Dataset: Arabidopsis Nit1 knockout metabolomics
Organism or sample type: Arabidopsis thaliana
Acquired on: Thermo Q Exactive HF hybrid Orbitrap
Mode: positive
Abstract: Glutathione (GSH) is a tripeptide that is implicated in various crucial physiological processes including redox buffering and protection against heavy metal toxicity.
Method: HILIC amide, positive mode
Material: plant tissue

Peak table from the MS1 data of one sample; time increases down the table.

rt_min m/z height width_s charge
1.20 470.3505 5.7e5 2 -
1.20 123.1169 5.6e5 2 -
1.21 480.3349 7.5e5 2 -
1.22 334.1552 2.8e6 2 1
1.22 336.1080 1.5e6 2 -
1.22 65.0058 1.4e6 1 -
1.22 243.0744 9.0e5 2 -
1.22 313.1018 6.9e5 2 -
1.22 81.0336 1.9e6 2 -
1.22 85.0108 1.7e6 3 -
1.22 146.5490 1.7e6 2 -
1.22 145.1207 1.7e6 2 -
1.22 145.5776 1.6e6 2 -
1.22 145.5803 1.6e6 3 -
1.22 447.3467 8.7e5 3 -
1.22 189.0661 8.5e5 2 -
1.23 147.0605 4.3e6 3 -
1.23 82.0652 2.7e6 2 -
1.23 63.9982 2.5e6 3 -
1.23 259.0482 2.0e6 2 -
1.23 75.0264 1.8e6 2 -
1.23 65.0059 1.6e6 2 -
1.23 146.5519 1.6e6 3 -
1.23 92.0370 1.4e6 4 -
1.23 245.1321 1.4e6 2 -
1.23 148.2223 1.2e6 2 -
1.23 143.9517 1.1e6 2 -
1.23 149.0738 1.0e6 1 -
1.23 130.0367 6.9e5 2 -
1.23 62.9903 6.3e5 2 -
1.23 61.0109 5.3e6 3 -
1.23 191.1214 5.2e6 4 1
1.23 89.0222 1.4e6 3 -
1.23 502.3481 1.1e6 2 -
1.25 130.0653 5.5e6 1 1
1.25 149.0743 1.3e6 2 -
1.25 158.0602 1.6e6 2 -
1.25 495.1767 1.5e6 2 -
1.25 320.1423 1.4e6 2 -
1.25 482.1927 6.0e5 2 -
1.26 135.1017 5.3e6 2 1
1.26 152.1283 5.0e6 2 -
1.26 157.0837 2.6e6 2 -
1.26 465.1660 2.5e6 2 1
1.26 117.0911 2.1e6 2 -
1.26 243.0533 1.4e6 2 -
1.26 409.1873 1.2e6 1 -
1.26 227.0792 7.7e5 2 -
1.26 223.1542 6.3e5 3 -
1.27 813.4924 1.0e6 1 -
1.27 613.4832 1.0e6 2 1
1.27 188.0708 8.3e5 2 -
1.27 206.0949 7.4e5 2 -
1.27 797.5170 7.0e5 1 -
1.27 250.1552 6.8e5 2 -
1.28 512.1557 1.2e6 3 1
1.28 380.1103 1.1e6 2 -
1.28 214.1020 5.8e5 4 -
1.28 282.1469 1.1e6 2 -
1.28 266.1730 1.1e6 2 -
1.28 225.1851 8.9e5 2 -
1.28 334.1046 7.4e5 3 -
1.28 435.1552 6.1e5 2 -
1.29 102.1279 4.1e6 6 -
1.29 585.4519 3.2e6 2 1
1.29 785.4607 2.5e6 2 1
1.29 353.1347 2.1e6 2 1
1.29 769.4867 1.4e6 2 1
1.29 103.0867 1.2e6 2 -
1.29 138.0551 1.1e6 2 -
1.29 166.0500 9.4e5 2 -
1.29 130.0864 6.3e5 4 -
1.29 178.0357 5.7e5 28 -
1.29 84.9459 5.6e5 2 -
1.30 74.0965 8.0e5 23 -
1.30 74.0602 7.2e5 3 -
1.31 236.1140 4.3e6 2 1
1.31 214.0803 6.5e5 33 -
1.31 227.1758 5.6e5 2 -
1.31 191.0817 3.3e6 2 1
1.31 542.1664 1.5e6 2 1
1.31 218.1213 1.4e6 2 -
1.31 172.0970 9.1e5 2 -
1.32 230.1754 3.9e6 2 -
1.32 162.0762 6.7e5 2 -
1.32 166.0977 6.2e5 5 -
1.32 143.1180 5.5e5 2 -
1.33 212.1648 3.1e6 3 1
1.33 405.0795 2.4e6 2 -
1.33 436.1728 1.7e6 2 1
1.33 174.1491 1.5e6 2 -
1.34 383.0977 1.9e6 2 -
1.34 209.1175 1.0e6 2 -
1.34 100.0289 9.5e5 2 -
1.34 100.0310 5.5e5 2 -
1.35 378.1300 3.3e6 3 1
1.35 304.0823 1.3e6 2 -
1.35 117.0575 6.2e5 2 -
1.35 198.1491 3.3e6 2 -
1.35 216.1597 3.3e6 2 -
1.35 135.0475 3.2e6 2 -
1.35 406.1623 2.7e6 2 -
1.35 381.1657 2.0e6 2 -
1.35 250.0933 1.5e6 2 -
1.35 503.1221 1.0e6 2 -
1.35 71.0493 7.9e5 2 -
1.35 361.1035 7.0e5 3 1
1.35 305.0902 6.8e5 2 -
1.36 142.1228 4.4e6 2 -
1.36 237.0872 4.0e6 2 -
1.36 193.1260 3.4e6 1 -
1.36 218.1212 2.2e6 2 -
1.36 118.0652 2.1e6 6 -
1.36 129.1024 2.1e6 2 -
1.36 495.1763 2.0e6 2 -
1.36 380.1609 2.0e6 2 -
1.36 512.2035 1.9e6 2 -
1.36 221.1209 1.8e6 1 -
1.36 165.1123 1.8e6 2 -
1.36 219.0767 1.4e6 2 -
1.36 153.0912 1.4e6 2 -
1.36 184.1334 1.1e6 2 -
1.36 107.0856 9.4e5 2 -
1.36 158.0926 8.9e5 1 -
1.36 202.1440 8.6e5 2 -
1.36 209.0812 5.7e5 1 -
1.36 498.1878 5.5e5 2 -
1.37 180.0690 4.1e6 3 -
1.37 482.1928 4.1e6 2 -
1.37 124.1123 1.6e6 2 -
1.37 468.1771 1.6e6 2 1
1.37 137.0599 1.5e6 2 -
1.37 182.0814 1.3e6 2 -
1.37 152.1071 1.2e6 2 -
1.37 125.0962 1.2e6 2 -
1.37 334.0925 1.0e6 2 -
1.37 210.1102 9.9e5 1 -
1.37 96.0445 9.4e5 2 -
1.37 333.1337 8.1e5 2 -
1.37 303.1233 7.1e5 2 -
1.37 316.2125 6.3e5 2 -
1.37 176.0707 5.8e5 2 -
1.37 80.7791 2.6e6 2 -
1.37 351.1548 2.6e6 2 1
1.37 80.7807 1.9e6 2 -
1.37 328.0793 1.5e6 2 -
1.37 76.5226 1.5e6 2 -
1.37 116.0707 1.3e6 31 -
1.37 76.5240 1.1e6 2 -
1.38 97.0398 4.5e6 2 -
1.38 148.0250 3.8e6 2 -
1.38 156.1021 3.0e6 2 -
1.38 688.2357 2.0e6 2 -
1.38 358.0900 2.0e6 2 1
1.38 174.1127 1.7e6 2 -
1.38 335.1003 1.7e6 2 -
1.38 84.0251 1.4e6 2 -
1.38 320.1397 1.1e6 1 -
1.38 84.0267 1.0e6 2 -
1.38 128.1071 8.8e5 2 -
1.38 88.2817 8.5e5 1 -
1.38 124.0871 8.2e5 5 -
1.38 219.0589 7.0e5 2 -
1.38 321.1489 5.7e5 1 -
1.39 102.1279 5.0e6 8 -
1.39 86.0602 4.5e6 2 -
1.39 158.0272 4.2e6 7 -
1.39 60.0447 1.8e6 2 -
1.39 109.1013 5.5e5 2 -
1.40 130.1592 2.3e6 19 -
1.40 386.1086 2.0e6 2 -
1.40 358.2230 1.2e6 2 -
1.40 122.0965 1.1e6 12 -
1.40 194.0671 1.0e6 1 -
1.40 104.0707 8.0e5 2 -
1.40 176.0743 7.4e5 2 -
1.40 108.0809 5.8e5 1 -
1.40 162.0585 3.7e6 2 -
1.40 540.1799 7.1e5 2 -
1.41 610.2136 5.4e6 3 1
1.41 212.1496 4.0e6 2 1
1.41 84.0445 1.3e6 20 -
1.41 189.0483 8.5e5 2 -
1.41 133.0860 7.2e5 2 -
1.41 223.0540 6.4e5 2 -
1.41 83.0605 5.5e5 13 -
1.42 377.1573 3.8e6 2 1
1.42 207.0655 2.0e6 4 1
1.42 593.1870 1.4e6 2 1
1.42 631.1431 1.4e6 4 1
1.42 63.9069 8.0e5 2 -
1.42 124.0871 7.2e5 46 -
1.43 300.2021 5.4e6 3 1
1.43 374.1450 2.5e6 3 1
1.43 283.1754 1.1e6 3 1
1.43 573.4887 8.4e5 5 1
1.43 579.5352 5.5e5 5 1
1.44 88.0758 3.9e6 7 -
1.44 571.4727 1.9e6 5 1
1.44 760.5129 1.8e6 5 1
1.44 61.0399 1.2e6 12 -
1.44 762.5274 7.9e5 5 1
1.44 160.0793 6.7e5 36 -
1.45 344.2283 4.1e6 3 1
1.45 368.4256 8.6e5 3 1
1.46 158.0272 4.4e6 8 1
1.46 72.0445 1.3e6 2 -
1.47 266.1502 1.8e6 4 1
1.47 189.0527 1.3e6 2 -
1.47 149.0745 1.1e6 4 -
1.47 81.0172 8.0e5 2 -
1.47 243.0743 5.2e6 5 1
1.47 463.1593 3.7e6 3 1
1.47 162.0550 2.8e6 3 1
1.47 388.2545 2.4e6 4 1
1.47 479.1332 2.2e6 3 1
1.47 441.1773 2.1e6 3 1
1.47 400.1066 1.7e6 6 1
1.47 222.0898 1.5e6 4 -
1.47 279.1377 1.2e6 4 1
1.47 133.0860 1.1e6 2 -
1.47 332.3316 7.5e5 2 -
1.50 118.0652 2.2e6 8 -
1.50 433.1487 1.3e6 4 1
1.51 88.0758 4.2e6 5 -
1.51 194.0306 2.9e6 2 1
1.51 432.2808 1.5e6 5 1
1.51 403.1381 9.9e5 3 1
1.51 128.0496 8.4e5 4 -
1.51 192.0792 8.1e5 3 -
1.51 114.0915 7.2e5 13 -
1.51 236.1394 6.4e5 4 1
1.52 118.0863 9.7e5 2 -
1.52 214.1020 6.9e5 44 -
1.54 118.0864 1.5e6 2 1
1.54 146.0812 7.6e5 21 1
1.54 92.0370 1.1e6 4 1
1.54 476.3071 8.6e5 5 1
1.56 209.0925 6.5e5 4 1
1.57 118.0652 1.8e6 2 -
1.59 102.1279 4.3e6 37 -
1.59 130.0500 3.2e6 16 -
1.59 206.1026 1.9e6 5 1
1.59 130.1592 1.9e6 6 -
1.59 227.0319 1.9e6 5 1
1.59 258.0929 1.6e6 3 1
1.59 265.1948 9.6e5 3 1
1.59 242.1188 8.8e5 3 1
1.59 211.0580 7.1e5 5 -
1.59 520.3334 6.7e5 5 1
1.60 163.1330 2.3e6 13 -
1.60 189.0946 1.4e6 3 1
1.60 85.0649 5.8e5 5 -
1.61 88.0758 4.1e6 13 -
1.61 102.0374 9.6e5 2 -
1.61 84.0445 8.8e5 10 -
1.61 195.1230 2.3e6 4 1
1.61 92.0370 1.3e6 4 -
1.61 106.0500 8.0e5 4 -
1.61 218.1212 7.5e5 4 1
1.61 189.0761 5.5e5 5 -
1.63 130.0652 1.1e6 2 -
1.64 419.0678 9.0e5 5 1
1.64 145.0762 4.7e6 2 -
1.64 135.0476 5.6e5 3 -
1.65 398.1386 4.1e6 4 1
1.65 306.0976 3.4e6 4 1
1.65 344.0536 2.0e6 4 1
1.65 219.0590 1.5e6 4 1
1.65 130.0653 1.5e6 2 1
1.65 103.9556 1.2e6 1 -
1.65 121.9663 9.3e5 2 -
1.66 538.1650 1.9e6 6 1
1.66 106.0500 8.3e5 9 -
1.67 118.0653 1.9e6 5 -
1.67 104.0707 1.6e6 3 -
1.67 239.1492 6.9e5 4 1
1.68 158.0272 4.0e6 15 -
1.68 103.9556 3.6e6 3 -
1.68 105.9539 1.4e6 2 -
1.68 123.9645 1.4e6 2 -
1.69 151.0789 7.5e5 2 -
1.70 121.0398 3.6e6 3 1
1.70 160.0759 6.1e5 6 1
1.71 336.1081 3.9e6 3 1
1.71 353.1347 2.1e6 3 1
1.71 374.0641 1.4e6 4 1
1.71 61.0399 1.2e6 10 -
1.72 370.0959 3.6e6 4 1
1.72 118.0652 2.0e6 3 -
1.72 130.1592 1.8e6 6 -
1.72 408.0518 9.4e5 4 1
1.73 508.1543 1.3e6 6 -
1.73 399.1514 8.4e5 4 1
1.74 118.0653 1.9e6 3 -
1.75 130.1592 1.7e6 5 -
1.76 238.0996 4.4e6 3 1
1.76 360.0485 2.7e6 5 1
1.76 146.0604 1.9e6 5 -
1.76 259.0483 1.6e6 4 1
1.76 335.1605 1.3e6 10 1
1.76 176.0708 1.1e6 4 1
1.76 229.0377 1.1e6 4 1
1.76 213.0639 9.6e5 4 1
1.76 509.1602 6.9e5 7 -
1.76 344.0744 6.3e5 5 -
1.76 510.1699 6.2e5 14 1
1.76 175.0790 5.7e5 3 1
1.77 61.0399 1.2e6 6 -
1.77 84.0445 8.6e5 14 -
1.77 243.0743 8.3e5 4 1
1.77 114.0915 6.6e5 9 -
1.78 401.1381 1.1e6 5 1
1.78 230.2481 1.0e6 3 1
1.79 106.0500 7.6e5 3 -
1.79 74.0965 7.6e5 13 -
1.79 75.0554 5.8e5 3 -
1.81 87.0554 8.1e5 3 -
1.81 248.0781 5.6e5 4 1
1.83 270.2180 1.8e6 5 1
1.83 220.1368 1.2e6 6 1
1.84 342.1045 3.3e6 5 1
1.84 227.2120 7.6e5 5 1
1.85 163.1330 2.1e6 3 -
1.85 189.0946 8.7e5 3 1
1.85 575.1767 8.4e5 5 1
1.86 116.0708 4.6e6 4 1
1.89 163.1330 2.2e6 75 -
1.89 387.2019 7.0e5 5 1
1.89 131.0528 6.0e5 7 -
1.90 158.0272 3.8e6 2 -
1.91 114.0915 6.2e5 3 -
1.93 137.0633 2.7e6 4 1
1.93 278.1504 6.0e5 6 1
1.94 349.0755 1.3e6 5 1
1.96 122.0966 3.3e6 2 1
1.96 125.0711 6.3e5 45 -
1.96 253.0645 5.3e6 4 1
1.96 88.0758 4.0e6 14 -
1.96 365.0495 2.2e6 4 1
1.96 150.0551 9.0e5 20 -
1.96 829.2325 7.0e5 13 1
1.96 114.0915 6.8e5 57 -
1.97 344.1201 5.4e6 5 1
1.97 168.0657 3.6e6 18 1
1.97 235.1808 3.0e6 3 1
1.97 131.0527 3.0e6 4 -
1.97 103.0577 8.4e5 6 -
1.98 303.1343 1.1e6 5 1
1.98 384.1327 9.4e5 4 1
2.02 180.1021 3.9e6 3 1
2.02 144.1748 1.8e6 2 1
2.02 808.3029 1.8e6 10 1
2.02 120.0809 6.3e5 3 -
2.02 536.1850 5.9e5 9 1
2.03 118.0652 4.7e6 3 -
2.03 99.0918 7.3e5 3 -
2.06 91.0543 2.5e6 6 1
2.07 257.1022 5.4e6 6 1
2.07 130.0500 3.2e6 4 -
2.07 127.1231 2.8e6 2 1
2.07 109.0432 2.1e6 5 -
2.07 137.0599 1.8e6 7 1
2.07 109.0456 1.4e6 5 -
2.07 179.0739 1.4e6 5 -
2.07 161.0632 1.3e6 4 -
2.07 179.0702 8.9e5 5 1
2.07 341.1203 7.0e5 7 -
2.07 370.0957 6.8e5 5 -
2.07 206.1212 6.3e5 7 1
2.07 119.0493 5.6e5 5 -
2.07 118.0652 4.8e6 3 1
2.07 147.0442 3.5e6 5 1
2.07 535.1815 2.2e6 9 -
2.07 92.0370 1.2e6 6 -
2.07 419.1553 1.0e6 5 1
2.07 350.2178 7.9e5 5 1
2.07 200.1469 7.2e5 2 -
2.10 133.1013 4.6e6 4 1
2.10 117.0369 2.2e6 2 -
2.10 316.1393 1.6e6 4 1
2.10 155.0703 1.1e6 5 -
2.10 247.1542 7.6e5 4 -
2.10 137.0962 3.0e6 5 1
2.10 146.0602 2.4e6 4 1
2.10 388.2334 1.7e6 5 1
2.10 409.1627 1.2e6 4 1
2.10 416.2649 6.0e5 4 1
2.11 207.0767 2.2e6 3 1
2.11 335.1605 2.0e6 4 1
2.11 183.0654 1.6e6 5 1
2.11 220.0818 9.4e5 5 -
2.11 156.1021 8.5e5 31 -
2.11 234.1525 8.2e5 2 -
2.11 308.1130 6.7e5 4 -
2.11 130.0864 5.5e5 16 -
2.12 130.0500 4.1e6 6 -
2.12 330.1043 3.4e6 3 1
2.12 141.0040 2.5e6 5 -
2.12 146.0813 1.1e6 35 -
